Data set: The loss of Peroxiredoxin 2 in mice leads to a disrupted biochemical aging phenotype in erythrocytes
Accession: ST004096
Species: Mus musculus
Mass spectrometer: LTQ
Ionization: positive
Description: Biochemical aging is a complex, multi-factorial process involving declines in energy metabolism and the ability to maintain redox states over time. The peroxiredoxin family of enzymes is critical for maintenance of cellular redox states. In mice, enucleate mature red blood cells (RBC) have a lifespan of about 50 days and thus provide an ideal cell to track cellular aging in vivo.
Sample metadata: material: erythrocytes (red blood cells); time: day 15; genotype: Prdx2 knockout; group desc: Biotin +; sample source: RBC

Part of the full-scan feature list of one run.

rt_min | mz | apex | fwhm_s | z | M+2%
5.46 | 512.2 | 5.6e4 | 4 | - | -
5.46 | 379.2 | 5.5e4 | 3 | - | -
5.46 | 437.1 | 4.9e4 | 2 | - | -
5.46 | 223.1 | 4.5e4 | 11 | - | -
5.46 | 726.4 | 4.3e4 | 4 | - | -
5.46 | 421.3 | 4.2e4 | 4 | - | -
5.46 | 902.6 | 4.0e4 | 4 | - | -
5.46 | 751.5 | 3.5e4 | 4 | - | -
5.46 | 874.4 | 3.1e4 | 2 | - | -
5.46 | 786.7 | 3.0e4 | 10 | 1 | -
5.46 | 717.0 | 2.9e4 | 4 | - | -
5.46 | 562.2 | 2.6e4 | 5 | - | -
5.46 | 778.9 | 2.6e4 | 3 | - | -
5.46 | 700.3 | 2.3e4 | 3 | - | -
5.47 | 550.3 | 7.0e4 | 5 | - | -
5.47 | 639.4 | 6.8e4 | 2 | - | -
5.47 | 595.5 | 6.4e4 | 2 | - | -
5.47 | 371.2 | 5.6e4 | 2 | - | -
5.47 | 404.1 | 5.3e4 | 2 | - | -
5.47 | 672.4 | 3.7e4 | 4 | - | -
5.47 | 806.8 | 3.5e4 | 6 | - | -
5.47 | 776.5 | 3.4e4 | 5 | - | -
5.47 | 840.8 | 3.2e4 | 5 | - | -
5.47 | 294.3 | 2.6e4 | 5 | - | -
5.47 | 801.0 | 2.5e4 | 4 | - | -
5.47 | 662.4 | 2.3e4 | 5 | - | -
5.47 | 575.5 | 2.3e4 | 5 | - | -
5.47 | 155.1 | 1.8e4 | 13 | - | -
5.47 | 176.1 | 1.8e4 | 4 | - | -
5.47 | 583.7 | 1.7e4 | 3 | - | -
5.47 | 866.9 | 1.2e4 | 3 | - | -
5.48 | 412.1 | 6.9e4 | 10 | - | -
5.48 | 851.4 | 6.8e4 | 3 | 1 | -
5.48 | 326.2 | 6.3e4 | 3 | - | -
5.48 | 718.7 | 4.1e4 | 5 | - | -
5.48 | 499.4 | 3.8e4 | 7 | - | -
5.48 | 228.3 | 3.8e4 | 5 | - | -
5.48 | 783.3 | 3.3e4 | 4 | - | -
5.48 | 876.6 | 3.2e4 | 5 | - | -
5.48 | 713.7 | 3.0e4 | 3 | - | -
5.48 | 189.1 | 2.8e4 | 6 | - | -
5.48 | 778.3 | 2.7e4 | 3 | - | -
5.48 | 882.6 | 2.5e4 | 3 | - | -
5.48 | 861.3 | 2.3e4 | 5 | - | -
5.48 | 374.3 | 2.3e4 | 4 | - | -
5.48 | 373.3 | 2.2e4 | 7 | - | -
5.48 | 782.3 | 2.0e4 | 4 | - | -
5.48 | 488.2 | 1.9e4 | 6 | - | -
5.48 | 704.0 | 1.9e4 | 3 | - | -
5.48 | 594.6 | 1.9e4 | 3 | - | -
5.48 | 322.2 | 8.7e4 | 2 | - | -
5.48 | 634.1 | 8.6e4 | 3 | - | -
5.48 | 375.3 | 6.4e4 | 3 | - | -
5.48 | 850.4 | 5.7e4 | 4 | - | -
5.48 | 628.1 | 5.3e4 | 3 | - | -
5.48 | 630.4 | 4.6e4 | 4 | - | -
5.48 | 489.3 | 4.1e4 | 11 | - | -
5.48 | 717.5 | 3.7e4 | 5 | - | -
5.48 | 209.1 | 3.6e4 | 15 | - | -
5.48 | 364.1 | 3.1e4 | 5 | - | -
5.48 | 738.5 | 2.4e4 | 7 | - | -
5.48 | 759.6 | 2.3e4 | 3 | - | -
5.48 | 191.2 | 1.4e4 | 6 | - | -
5.49 | 578.4 | 6.3e4 | 2 | - | -
5.49 | 418.4 | 5.9e4 | 6 | - | -
5.49 | 409.2 | 5.6e4 | 5 | - | -
5.49 | 491.5 | 3.9e4 | 2 | - | -
5.49 | 719.4 | 3.4e4 | 2 | - | -
5.49 | 805.5 | 3.3e4 | 2 | - | -
5.49 | 652.1 | 3.0e4 | 4 | - | -
5.49 | 462.3 | 2.9e4 | 3 | - | -
5.49 | 310.3 | 2.6e4 | 6 | - | -
5.49 | 225.2 | 2.2e4 | 8 | - | -
5.49 | 740.6 | 2.2e4 | 3 | - | -
5.49 | 577.3 | 2.1e4 | 3 | - | -
5.49 | 653.3 | 2.1e4 | 6 | - | -
5.49 | 886.5 | 2.0e4 | 6 | - | -
5.49 | 711.4 | 1.9e4 | 5 | - | -
5.49 | 729.2 | 1.9e4 | 2 | - | -
5.49 | 702.0 | 1.8e4 | 3 | - | -
5.49 | 564.3 | 1.6e4 | 7 | - | -
5.49 | 585.5 | 1.5e4 | 3 | - | -
5.49 | 392.1 | 5.9e4 | 13 | - | -
5.49 | 343.3 | 4.6e4 | 7 | - | -
5.49 | 656.2 | 3.8e4 | 2 | - | -
5.49 | 843.8 | 3.5e4 | 5 | - | -
5.49 | 510.4 | 3.5e4 | 2 | - | -
5.49 | 287.2 | 2.9e4 | 6 | - | -
5.49 | 802.5 | 2.8e4 | 7 | - | -
5.49 | 567.9 | 2.7e4 | 3 | - | -
5.49 | 798.7 | 2.2e4 | 2 | - | -
5.49 | 780.5 | 2.1e4 | 2 | - | -
5.50 | 101.2 | 8.8e4 | 41 | - | -
5.50 | 500.2 | 6.5e4 | 5 | - | -
5.50 | 321.1 | 6.1e4 | 4 | - | -
5.50 | 817.5 | 4.0e4 | 6 | 1 | -
5.50 | 451.2 | 3.8e4 | 7 | - | -
5.50 | 609.5 | 3.5e4 | 6 | - | -
5.50 | 533.4 | 3.1e4 | 14 | - | -
5.50 | 819.6 | 3.0e4 | 5 | - | -
5.50 | 452.2 | 2.5e4 | 5 | - | -
5.50 | 638.5 | 2.4e4 | 4 | - | -
5.50 | 801.6 | 2.0e4 | 4 | - | -
5.50 | 783.7 | 1.8e4 | 3 | - | -
5.50 | 231.2 | 1.7e4 | 4 | - | -
5.50 | 237.2 | 1.6e4 | 6 | - | -
5.50 | 587.5 | 1.5e4 | 3 | - | -
5.51 | 303.2 | 7.2e4 | 3 | - | -
5.51 | 516.2 | 4.7e4 | 3 | - | -
5.51 | 607.4 | 4.6e4 | 2 | - | -
5.51 | 299.2 | 4.3e4 | 6 | - | -
5.51 | 560.4 | 4.0e4 | 4 | - | -
5.51 | 408.3 | 3.9e4 | 7 | - | -
5.51 | 842.5 | 3.8e4 | 4 | 1 | -
5.51 | 604.2 | 3.0e4 | 3 | - | -
5.51 | 387.3 | 2.8e4 | 3 | - | -
5.51 | 514.2 | 2.7e4 | 12 | - | -
5.51 | 565.5 | 2.4e4 | 2 | - | -
5.51 | 349.2 | 2.3e4 | 8 | - | -
5.51 | 178.2 | 2.2e4 | 8 | - | -
5.51 | 847.7 | 1.9e4 | 3 | - | -
5.51 | 574.4 | 1.7e4 | 5 | - | -
5.51 | 677.7 | 1.6e4 | 4 | - | -
5.51 | 571.7 | 1.4e4 | 2 | - | -
5.51 | 794.5 | 8.1e4 | 7 | 1 | -
5.51 | 476.3 | 6.5e4 | 4 | - | -
5.51 | 368.3 | 5.2e4 | 5 | - | -
5.51 | 784.6 | 4.3e4 | 5 | - | -
5.51 | 610.5 | 3.9e4 | 2 | - | -
5.51 | 820.6 | 3.9e4 | 6 | 1 | -
5.51 | 724.1 | 3.8e4 | 6 | - | -
5.51 | 598.0 | 2.9e4 | 2 | - | -
5.51 | 638.2 | 2.8e4 | 9 | - | -
5.51 | 755.3 | 2.3e4 | 3 | - | -
5.51 | 632.1 | 2.3e4 | 3 | - | -
5.51 | 742.6 | 2.2e4 | 5 | - | -
5.51 | 596.3 | 2.2e4 | 5 | - | -
5.51 | 259.1 | 2.0e4 | 3 | - | -
5.51 | 865.6 | 1.6e4 | 2 | - | -
5.51 | 703.6 | 1.5e4 | 2 | - | -
5.51 | 831.2 | 1.5e4 | 4 | - | -
5.52 | 822.3 | 3.7e4 | 4 | - | -
5.52 | 826.6 | 2.3e4 | 3 | - | -
5.52 | 511.3 | 2.2e4 | 3 | - | -
5.52 | 386.3 | 2.2e4 | 4 | - | -
5.52 | 686.5 | 2.0e4 | 5 | - | -
5.52 | 908.4 | 1.6e4 | 3 | - | -
5.52 | 158.2 | 1.5e4 | 2 | - | -
5.52 | 148.2 | 1.4e4 | 6 | - | -
5.53 | 375.5 | 4.4e4 | 2 | - | -
5.53 | 524.3 | 4.2e4 | 2 | - | -
5.53 | 379.7 | 4.0e4 | 3 | - | -
5.53 | 515.3 | 3.3e4 | 4 | - | -
5.53 | 490.2 | 2.9e4 | 7 | - | -
5.53 | 798.4 | 2.8e4 | 4 | - | -
5.53 | 586.2 | 2.4e4 | 9 | - | -
5.53 | 242.3 | 2.4e4 | 3 | - | -
5.53 | 634.4 | 1.9e4 | 3 | - | -
5.53 | 527.4 | 1.8e4 | 3 | - | -
5.53 | 888.6 | 1.7e4 | 2 | - | -
5.53 | 694.8 | 1.5e4 | 4 | - | -
5.53 | 570.4 | 1.4e4 | 3 | - | -
5.53 | 780.1 | 1.2e4 | 4 | - | -
5.53 | 663.4 | 5.4e4 | 4 | - | -
5.53 | 581.6 | 3.7e4 | 2 | - | -
5.53 | 688.3 | 3.5e4 | 5 | - | -
5.53 | 689.5 | 2.8e4 | 4 | 1 | -
5.53 | 645.6 | 2.8e4 | 4 | - | -
5.53 | 312.2 | 2.7e4 | 6 | - | -
5.53 | 748.6 | 2.7e4 | 10 | - | -
5.53 | 423.3 | 2.5e4 | 2 | - | -
5.53 | 601.2 | 2.2e4 | 4 | - | -
5.53 | 674.4 | 2.0e4 | 3 | - | -
5.53 | 263.4 | 1.9e4 | 2 | - | -
5.53 | 220.0 | 1.7e4 | 3 | - | -
5.53 | 902.6 | 1.7e4 | 4 | - | -
5.53 | 291.2 | 1.2e4 | 4 | - | -
5.54 | 811.6 | 8.8e4 | 3 | - | -
5.54 | 810.6 | 8.3e4 | 5 | - | -
5.54 | 816.6 | 7.9e4 | 5 | - | -
5.54 | 333.1 | 6.0e4 | 2 | - | -
5.54 | 824.4 | 4.7e4 | 12 | - | -
5.54 | 826.2 | 3.6e4 | 2 | - | -
5.54 | 195.2 | 3.3e4 | 7 | - | -
5.54 | 878.6 | 3.3e4 | 1 | - | -
5.54 | 644.5 | 3.3e4 | 5 | - | -
5.54 | 315.2 | 3.2e4 | 2 | - | -
5.54 | 561.4 | 3.2e4 | 2 | - | -
5.54 | 580.5 | 3.1e4 | 2 | - | -
5.54 | 572.4 | 2.4e4 | 7 | - | -
5.54 | 314.4 | 2.3e4 | 4 | - | -
5.54 | 643.6 | 2.1e4 | 3 | - | -
5.54 | 764.0 | 1.9e4 | 2 | - | -
5.54 | 319.1 | 1.7e4 | 4 | - | -
5.54 | 282.2 | 1.6e4 | 3 | - | -
5.54 | 827.5 | 1.5e4 | 6 | - | -
5.55 | 243.3 | 7.7e4 | 2 | - | -
5.55 | 769.5 | 7.1e4 | 2 | - | -
5.55 | 512.4 | 5.9e4 | 2 | - | -
5.55 | 517.6 | 5.7e4 | 2 | - | -
5.55 | 858.6 | 5.2e4 | 2 | - | -
5.55 | 556.3 | 4.8e4 | 2 | - | -
5.55 | 357.3 | 4.6e4 | 3 | - | -
5.55 | 407.6 | 4.4e4 | 3 | - | -
5.55 | 335.2 | 4.2e4 | 2 | - | -
5.55 | 648.4 | 4.0e4 | 6 | 1 | -
5.55 | 501.8 | 3.4e4 | 4 | - | -
5.55 | 766.6 | 3.4e4 | 2 | - | -
5.55 | 334.2 | 3.1e4 | 3 | - | -
5.55 | 808.6 | 2.7e4 | 5 | - | -
5.55 | 923.7 | 2.7e4 | 4 | - | -
5.55 | 351.2 | 2.3e4 | 2 | - | -
5.55 | 623.5 | 2.3e4 | 4 | - | -
5.55 | 342.4 | 2.3e4 | 3 | - | -
5.55 | 804.1 | 2.1e4 | 3 | - | -
5.55 | 643.1 | 1.8e4 | 2 | - | -
5.55 | 534.4 | 1.7e4 | 3 | - | -
5.55 | 233.2 | 1.6e4 | 5 | - | -
5.55 | 829.2 | 1.5e4 | 2 | 1 | -
5.55 | 910.4 | 1.4e4 | 5 | - | -
5.55 | 725.5 | 1.2e4 | 4 | - | -
5.55 | 424.3 | 5.6e4 | 2 | - | -
5.55 | 244.2 | 2.4e4 | 5 | - | -
5.55 | 586.5 | 2.3e4 | 3 | - | -
5.55 | 216.2 | 1.6e4 | 5 | - | -
5.55 | 536.2 | 1.3e4 | 2 | - | -
5.55 | 566.1 | 1.1e4 | 3 | - | -
5.56 | 336.9 | 5.0e4 | 4 | - | -
5.56 | 341.3 | 3.7e4 | 2 | - | -
5.56 | 791.4 | 3.3e4 | 9 | - | -
5.56 | 339.4 | 2.9e4 | 3 | - | -
5.56 | 538.0 | 1.8e4 | 5 | - | -
5.56 | 670.3 | 1.6e4 | 3 | - | -
5.57 | 292.1 | 6.9e4 | 2 | - | -
5.57 | 558.3 | 6.7e4 | 2 | - | -
5.57 | 336.3 | 6.6e4 | 3 | - | -
5.57 | 665.3 | 3.7e4 | 2 | - | -
5.57 | 745.7 | 3.4e4 | 7 | - | -
5.57 | 579.2 | 2.2e4 | 2 | - | -
5.57 | 652.4 | 2.2e4 | 9 | - | -
5.57 | 580.2 | 1.7e4 | 3 | - | -
5.57 | 845.6 | 1.2e4 | 7 | - | -
5.57 | 250.1 | 1.1e4 | 9 | - | -
5.57 | 508.2 | 4.4e4 | 2 | 1 | -
5.58 | 270.3 | 6.6e4 | 2 | - | -
5.58 | 522.4 | 4.7e4 | 2 | - | -
5.58 | 666.5 | 4.2e4 | 3 | 1 | -
5.58 | 696.2 | 1.8e4 | 7 | - | -
5.59 | 346.1 | 7.9e4 | 3 | - | -
5.59 | 620.4 | 1.5e4 | 5 | - | -
5.59 | 853.4 | 1.1e4 | 3 | - | -
5.59 | 315.2 | 2.3e4 | 2 | - | -
5.59 | 606.3 | 1.8e4 | 2 | - | -
5.60 | 694.3 | 4.9e4 | 3 | - | -
5.60 | 556.2 | 3.8e4 | 2 | - | -
5.60 | 494.5 | 1.1e4 | 5 | - | -
5.61 | 705.6 | 2.8e4 | 3 | - | -
5.61 | 790.7 | 2.7e4 | 3 | - | -
5.61 | 679.5 | 2.6e4 | 2 | 1 | -
5.61 | 696.7 | 2.5e4 | 3 | - | -
5.61 | 704.5 | 3.3e4 | 3 | - | -
5.61 | 784.4 | 2.2e4 | 2 | - | -
5.61 | 714.7 | 1.9e4 | 2 | - | -
5.62 | 725.8 | 3.6e4 | 3 | - | -
5.62 | 808.4 | 3.0e4 | 2 | - | -
5.62 | 722.5 | 2.7e4 | 2 | - | -
5.62 | 693.4 | 2.7e4 | 3 | - | -
5.62 | 809.4 | 2.6e4 | 2 | - | -
5.62 | 702.5 | 1.9e4 | 2 | - | -
5.62 | 828.0 | 1.8e4 | 3 | - | -
5.62 | 778.3 | 1.7e4 | 3 | - | -
5.62 | 635.5 | 1.5e4 | 3 | - | -
5.62 | 490.3 | 1.4e4 | 2 | - | -
5.62 | 841.8 | 1.4e4 | 2 | - | -
5.62 | 321.7 | 1.3e4 | 3 | - | -
5.63 | 755.7 | 8.8e4 | 4 | - | -
5.63 | 726.8 | 3.4e4 | 3 | - | -
5.63 | 614.5 | 3.0e4 | 2 | - | -
5.63 | 376.3 | 2.0e4 | 4 | - | -
5.63 | 776.4 | 1.8e4 | 3 | - | -
5.63 | 218.2 | 1.6e4 | 2 | - | -
5.63 | 619.5 | 1.3e4 | 7 | - | -
5.63 | 534.4 | 1.2e4 | 3 | - | -
5.63 | 723.7 | 8.0e4 | 3 | 1 | -
5.63 | 404.0 | 5.6e4 | 3 | 1 | -
5.63 | 894.5 | 3.6e4 | 3 | - | -
5.63 | 568.1 | 2.7e4 | 3 | - | -
5.63 | 570.3 | 2.7e4 | 3 | - | -
5.63 | 715.6 | 2.7e4 | 4 | - | -
5.63 | 863.2 | 2.0e4 | 1 | - | -
5.63 | 542.3 | 2.0e4 | 6 | - | -
5.63 | 730.4 | 1.8e4 | 5 | - | -
5.63 | 852.6 | 1.6e4 | 3 | - | -
5.64 | 891.5 | 7.7e4 | 2 | - | -
5.64 | 708.4 | 5.3e4 | 2 | 1 | -
5.64 | 890.2 | 5.0e4 | 3 | - | -
5.64 | 900.4 | 4.3e4 | 3 | - | -
5.64 | 526.3 | 4.0e4 | 2 | 1 | -
5.64 | 547.3 | 3.6e4 | 2 | 1 | -
5.64 | 692.3 | 3.0e4 | 5 | - | -
5.64 | 828.8 | 3.0e4 | 3 | - | -
5.64 | 477.4 | 2.9e4 | 8 | - | -
5.64 | 160.3 | 2.8e4 | 2 | - | -
5.64 | 774.5 | 2.7e4 | 3 | - | -
5.64 | 541.3 | 2.2e4 | 4 | - | -
5.64 | 378.4 | 2.2e4 | 5 | - | -
5.64 | 728.7 | 1.7e4 | 3 | - | -
5.64 | 510.3 | 1.7e4 | 3 | - | -
5.64 | 302.1 | 1.6e4 | 4 | - | -
5.64 | 887.3 | 1.6e4 | 3 | - | -
5.64 | 262.2 | 1.6e4 | 10 | - | -
5.64 | 105.0 | 1.5e4 | 5 | - | -
5.64 | 854.4 | 1.5e4 | 4 | - | -
5.64 | 814.1 | 1.3e4 | 5 | - | -
5.64 | 892.4 | 7.7e4 | 2 | - | -
5.64 | 438.5 | 7.0e4 | 2 | - | -
5.64 | 470.2 | 4.8e4 | 2 | - | -
5.64 | 482.4 | 4.5e4 | 2 | - | -
5.64 | 256.3 | 4.1e4 | 2 | - | -
5.64 | 282.2 | 3.8e4 | 4 | - | -
5.64 | 728.4 | 3.3e4 | 7 | - | -
5.64 | 306.3 | 2.4e4 | 6 | - | -
5.64 | 531.3 | 2.3e4 | 4 | - | -
5.64 | 877.7 | 2.3e4 | 2 | 1 | -
5.64 | 833.2 | 2.2e4 | 4 | - | -
5.64 | 888.7 | 2.0e4 | 2 | - | -
5.64 | 803.0 | 1.9e4 | 4 | - | -
5.64 | 714.4 | 1.7e4 | 2 | - | -
5.64 | 710.9 | 1.4e4 | 2 | - | -
5.64 | 488.4 | 1.4e4 | 2 | - | -
5.64 | 909.7 | 1.3e4 | 2 | - | -
5.64 | 658.1 | 1.3e4 | 2 | - | -
5.65 | 532.1 | 3.6e4 | 3 | - | -
5.65 | 850.3 | 3.4e4 | 13 | 1 | -
5.65 | 443.4 | 3.0e4 | 2 | - | -
5.65 | 855.3 | 1.8e4 | 3 | - | -
5.65 | 543.4 | 1.5e4 | 4 | - | -
5.65 | 787.4 | 1.5e4 | 5 | - | -
5.65 | 631.4 | 1.5e4 | 3 | - | -
5.65 | 567.6 | 1.5e4 | 5 | - | -
5.65 | 252.1 | 1.3e4 | 2 | - | -
5.65 | 437.2 | 1.2e4 | 6 | - | -
5.65 | 317.7 | 1.1e4 | 3 | - | -
5.65 | 864.2 | 1.1e4 | 3 | - | -
5.66 | 350.3 | 4.0e4 | 2 | - | -
5.66 | 793.9 | 4.0e4 | 4 | - | -
5.66 | 399.3 | 3.4e4 | 4 | - | -
5.66 | 449.9 | 3.0e4 | 4 | - | -
5.66 | 451.2 | 2.1e4 | 5 | - | -
5.66 | 363.2 | 2.1e4 | 7 | - | -
5.66 | 727.7 | 1.9e4 | 6 | - | -
5.66 | 679.5 | 1.7e4 | 3 | - | -
5.66 | 305.3 | 1.7e4 | 9 | - | -
5.66 | 247.1 | 1.5e4 | 12 | - | -
5.66 | 479.5 | 1.4e4 | 5 | - | -
5.66 | 609.3 | 1.1e4 | 2 | - | -
5.66 | 901.8 | 1.1e4 | 3 | - | -
5.66 | 116.2 | 1.1e4 | 5 | - | -
5.66 | 737.6 | 5.6e4 | 2 | - | -
5.66 | 785.5 | 2.5e4 | 2 | - | -
5.66 | 335.3 | 2.4e4 | 2 | - | -
5.66 | 424.2 | 1.8e4 | 9 | - | -
5.66 | 243.3 | 1.7e4 | 3 | - | -
5.66 | 605.6 | 1.6e4 | 7 | - | -
5.66 | 613.5 | 1.5e4 | 4 | - | -
5.66 | 261.3 | 1.3e4 | 3 | - | -
5.66 | 831.1 | 1.3e4 | 3 | - | -
5.66 | 970.8 | 1.2e4 | 4 | - | -
5.66 | 875.4 | 1.2e4 | 3 | - | -
5.66 | 694.6 | 1.1e4 | 2 | - | -
5.67 | 313.2 | 2.9e4 | 5 | - | -
5.67 | 834.3 | 2.6e4 | 4 | - | -
5.67 | 790.3 | 1.5e4 | 4 | - | -
5.67 | 213.0 | 1.5e4 | 2 | - | -
5.67 | 905.6 | 1.4e4 | 7 | - | -
5.67 | 660.3 | 1.3e4 | 4 | - | -
5.67 | 701.5 | 1.2e4 | 4 | - | -
5.67 | 550.9 | 1.1e4 | 2 | - | -
5.68 | 558.3 | 2.6e4 | 2 | - | -
5.68 | 678.5 | 2.0e4 | 3 | - | -
5.68 | 314.1 | 1.9e4 | 10 | - | -
5.68 | 242.2 | 1.8e4 | 8 | - | -
5.68 | 372.2 | 1.8e4 | 10 | - | -
5.68 | 358.1 | 1.8e4 | 3 | - | -
5.68 | 293.2 | 1.6e4 | 5 | - | -
5.68 | 826.6 | 6.5e4 | 2 | 1 | -
5.68 | 825.6 | 4.5e4 | 2 | - | -
5.68 | 428.0 | 4.5e4 | 2 | - | -
5.68 | 425.5 | 4.3e4 | 2 | - | -
5.68 | 820.6 | 4.0e4 | 3 | - | -
5.68 | 800.5 | 3.6e4 | 2 | - | -
5.68 | 828.4 | 3.3e4 | 3 | - | -
5.68 | 492.2 | 2.9e4 | 4 | 1 | -
5.68 | 316.3 | 2.9e4 | 4 | - | -
5.68 | 433.3 | 2.8e4 | 2 | - | -
5.68 | 468.0 | 2.0e4 | 4 | - | -
5.68 | 802.3 | 2.0e4 | 9 | - | -
5.68 | 422.3 | 1.8e4 | 4 | - | -
5.68 | 799.6 | 1.5e4 | 7 | - | -
5.69 | 804.7 | 6.1e4 | 2 | - | -
